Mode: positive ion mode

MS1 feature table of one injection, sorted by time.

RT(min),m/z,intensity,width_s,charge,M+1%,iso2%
3.81,597.163,4.6e1,4,-,-,-
3.81,1217.230,2.8e1,3,-,-,-
3.81,598.146,1.6e1,4,-,-,-
3.81,159.966,1.2e1,7,-,-,-
3.81,338.051,1.0e1,5,-,-,-
3.82,177.056,1.1e1,3,-,-,-
3.83,110.018,9.4e0,3,-,-,-
3.86,406.168,3.7e1,13,-,-,-
3.86,110.021,9.1e0,3,-,-,-
3.88,587.140,3.5e1,4,-,-,-
3.91,115.964,1.5e1,18,-,-,-
3.91,114.972,1.0e1,5,-,-,-
3.92,546.049,1.4e1,3,-,-,-
3.92,209.158,4.2e1,3,-,-,-
3.92,411.207,3.1e1,3,-,-,-
3.92,627.147,2.3e1,5,-,-,-
3.92,406.160,1.6e1,4,-,-,-
3.92,544.032,1.3e1,2,-,-,-
3.93,333.042,2.2e1,3,-,-,-
3.94,583.188,9.1e0,3,-,-,-
3.97,111.982,1.7e1,11,-,-,-
3.97,729.226,1.6e1,3,-,-,-
3.97,114.970,1.4e1,4,-,-,-
3.98,291.179,2.8e1,2,-,-,-
3.98,110.018,1.5e1,8,-,-,-
3.99,112.016,1.6e1,5,-,-,-
3.99,115.968,1.2e1,6,-,-,-
4.01,582.162,1.9e1,4,-,-,-
4.02,209.157,2.4e1,3,-,-,-
4.02,644.298,1.1e1,3,-,-,-
4.03,263.139,9.1e0,3,-,-,-
4.03,561.036,1.9e1,3,-,-,-
4.04,653.303,2.1e1,4,-,-,-
4.05,330.549,2.9e1,4,-,-,-
4.05,708.065,2.4e1,2,-,-,-
4.06,452.231,2.2e1,2,-,-,-
4.06,331.552,1.6e1,3,-,-,-
4.07,445.120,3.5e1,4,-,-,-
4.07,603.119,2.2e1,3,-,-,-
4.07,571.145,8.4e0,4,-,-,-
4.08,568.863,3.8e1,3,-,-,-
4.08,310.035,1.6e1,4,-,-,-
4.09,787.235,4.2e1,2,-,-,-
4.09,293.068,3.5e1,3,-,-,-
4.09,361.057,2.8e1,3,-,-,-
4.09,438.999,2.4e1,3,-,-,-
4.10,143.965,9.1e0,3,-,-,-
4.11,322.178,2.9e1,2,-,-,-
4.15,664.075,1.7e1,4,-,-,-
4.16,330.550,1.5e1,3,-,-,-
4.17,618.081,3.0e1,5,-,-,-
4.17,588.148,2.0e1,5,-,-,-
4.18,186.960,2.8e1,5,-,-,-
4.18,581.156,1.1e1,6,-,-,-
4.18,145.934,9.1e0,5,-,-,-
4.19,563.223,2.3e1,3,-,-,-
4.19,337.057,2.1e1,2,-,-,-
4.20,335.130,9.1e0,4,-,-,-
4.21,111.985,1.9e1,24,-,-,-
4.22,186.957,3.5e1,3,-,-,-
4.22,611.153,1.7e1,4,-,-,-
4.23,655.198,4.7e1,3,-,-,-
4.23,177.056,1.4e1,3,-,-,-
4.23,156.966,9.1e0,5,-,-,-
4.25,481.263,1.9e1,3,-,-,-
4.25,141.962,3.9e1,6,-,-,-
4.26,237.192,4.8e1,3,-,-,-
4.27,168.067,9.1e0,2,-,-,-
4.28,604.106,9.1e0,5,-,-,-
4.29,533.177,2.2e1,3,-,-,-
4.29,648.584,1.9e1,4,-,-,-
4.29,326.044,1.2e1,5,-,-,-
4.30,694.101,1.3e1,3,-,-,-
4.30,143.959,9.3e0,4,-,-,-
4.30,528.050,9.2e0,4,-,-,-
4.31,186.961,4.0e1,8,-,-,-
4.32,171.995,1.6e1,10,-,-,-
4.32,110.017,1.3e1,6,-,-,-
4.35,737.164,2.2e1,4,-,-,-
4.35,156.970,1.4e1,7,-,-,-
4.35,114.971,1.1e1,10,-,-,-
4.36,159.969,1.2e1,6,-,-,-
4.38,112.016,2.0e1,6,-,-,-
4.38,147.048,1.0e1,5,-,-,-
4.38,100.508,9.1e0,8,-,-,-
4.39,779.188,4.2e1,2,1,54,-
4.39,141.960,3.4e1,10,-,-,-
4.39,337.067,2.9e1,3,-,-,-
4.40,811.140,3.4e1,2,-,-,-
4.40,756.201,3.0e1,2,-,-,-
4.40,518.210,1.5e1,5,-,-,-
4.41,840.135,4.2e1,3,-,-,-
4.41,801.194,2.8e1,4,-,-,-
4.41,559.055,2.7e1,3,-,-,-
4.41,1433.370,2.3e1,2,-,-,-
4.42,628.494,4.5e1,4,-,-,-
4.42,1411.384,3.5e1,2,-,-,-
4.42,664.087,2.3e1,4,-,-,-
4.42,611.175,1.4e1,6,-,-,-
4.42,678.582,9.6e0,3,-,-,-
4.42,182.987,9.1e0,4,-,-,-
4.43,681.118,4.7e1,5,-,-,-
4.43,340.058,2.6e1,3,-,-,-
4.44,579.178,2.7e1,5,-,-,-
4.47,169.979,1.2e1,7,-,-,-
4.48,736.752,2.2e1,4,-,-,-
4.48,235.183,1.1e1,2,-,-,-
4.49,171.997,9.1e0,4,-,-,-
4.51,483.254,3.7e1,4,-,-,-
4.51,143.961,1.0e1,8,-,-,-
4.51,114.967,9.9e0,5,-,-,-
4.52,110.018,1.9e1,12,-,-,-
4.52,111.988,1.5e1,9,-,-,-
4.52,566.162,9.1e0,3,-,-,-
4.52,737.085,2.1e1,5,-,-,-
4.53,682.140,3.0e1,3,-,-,-
4.53,596.175,2.6e1,4,-,-,-
4.53,777.090,2.3e1,4,-,-,-
4.53,699.140,9.1e0,3,-,-,-
4.54,279.174,3.5e1,4,-,-,-
4.54,579.169,1.7e1,5,-,-,-
4.56,564.368,2.5e1,2,-,-,-
4.56,496.221,2.1e1,3,-,-,-
4.58,609.184,2.7e1,4,-,-,-
4.58,787.236,2.1e1,6,-,-,-
4.58,154.993,1.0e1,5,-,-,-
4.59,241.886,1.3e1,8,-,-,-
4.59,100.511,1.0e1,8,-,-,-
4.60,100.508,1.0e1,4,-,-,-
4.61,117.936,1.0e1,4,-,-,-
4.62,111.985,2.0e1,4,-,-,-
4.62,370.249,1.3e1,3,-,-,-
4.62,114.972,1.3e1,9,-,-,-
4.63,186.961,4.2e1,18,-,-,-
4.63,163.133,2.2e1,2,-,-,-
4.63,767.182,1.5e1,3,-,-,-
4.63,169.979,1.4e1,5,-,-,-
4.63,171.990,9.1e0,5,-,-,-
4.64,626.199,1.6e1,4,-,-,-
4.66,758.201,4.8e1,5,-,-,-
4.66,669.180,4.3e1,3,-,-,-
4.66,141.961,4.2e1,6,-,-,-
4.66,137.062,2.1e1,4,-,-,-
4.68,111.987,1.1e1,4,-,-,-
4.68,165.061,1.3e1,4,-,-,-
4.70,625.192,1.8e1,3,-,-,-
4.71,595.174,2.8e1,20,-,-,-
4.72,464.126,4.1e1,4,-,-,-
4.72,154.991,2.1e1,3,-,-,-
4.72,115.968,1.2e1,9,-,-,-
4.73,112.019,1.4e1,5,-,-,-
4.74,831.245,4.3e1,2,-,-,-
4.75,655.190,4.4e1,3,-,-,-
4.76,186.960,4.5e1,37,-,-,-
4.76,625.183,1.5e1,6,-,-,-
4.76,258.895,1.1e1,5,-,-,-
4.77,623.227,1.3e1,3,-,-,-
4.77,145.933,1.3e1,14,-,-,-
4.79,141.960,3.8e1,5,-,-,-
4.79,111.983,2.1e1,9,-,-,-
4.80,156.964,1.1e1,4,-,-,-
4.81,139.028,8.5e0,5,-,-,-
4.82,111.020,4.5e1,33,-,-,-
4.82,657.385,1.4e1,2,-,-,-
4.82,169.980,1.3e1,4,-,-,-
4.83,111.986,2.0e1,4,-,-,-
4.83,110.019,1.5e1,6,-,-,-
4.83,652.418,1.3e1,3,-,-,-
4.83,758.021,1.2e1,4,-,-,-
4.84,147.049,3.2e1,4,-,-,-
4.84,624.294,2.1e1,4,-,-,-
4.84,236.944,1.3e1,3,-,-,-
4.85,678.094,4.1e1,4,-,-,-
4.85,429.074,2.0e1,3,-,-,-
4.85,417.182,1.0e1,4,-,-,-
4.85,117.942,9.8e0,7,-,-,-
4.85,428.073,3.5e1,3,-,-,-
4.85,827.683,3.4e1,2,-,-,-
4.85,856.143,3.2e1,4,-,-,-
4.85,1625.348,2.8e1,4,-,-,-
4.85,812.683,2.8e1,3,-,-,-
4.85,799.181,2.4e1,4,-,-,-
4.85,815.212,2.4e1,4,1,79,-
4.86,764.198,1.9e1,3,-,-,-
4.86,839.636,1.7e1,4,-,-,-
4.86,1293.344,1.4e1,3,-,-,-
4.86,884.126,9.1e0,4,-,-,-
4.87,1624.380,2.7e1,3,-,-,-
4.87,798.164,2.6e1,3,-,-,-
4.87,1596.335,2.6e1,3,-,-,-
4.87,763.195,2.4e1,3,-,-,-
4.88,141.964,3.3e1,4,-,-,-
4.88,649.086,3.1e1,4,-,-,-
4.88,824.632,2.4e1,3,-,-,-
4.88,414.062,2.4e1,4,-,-,-
4.88,412.567,8.7e0,3,-,-,-
4.89,415.074,9.1e0,3,-,-,-
4.90,625.193,2.1e1,4,-,-,-
4.90,171.997,1.2e1,9,-,-,-
4.90,159.969,1.0e1,12,-,-,-
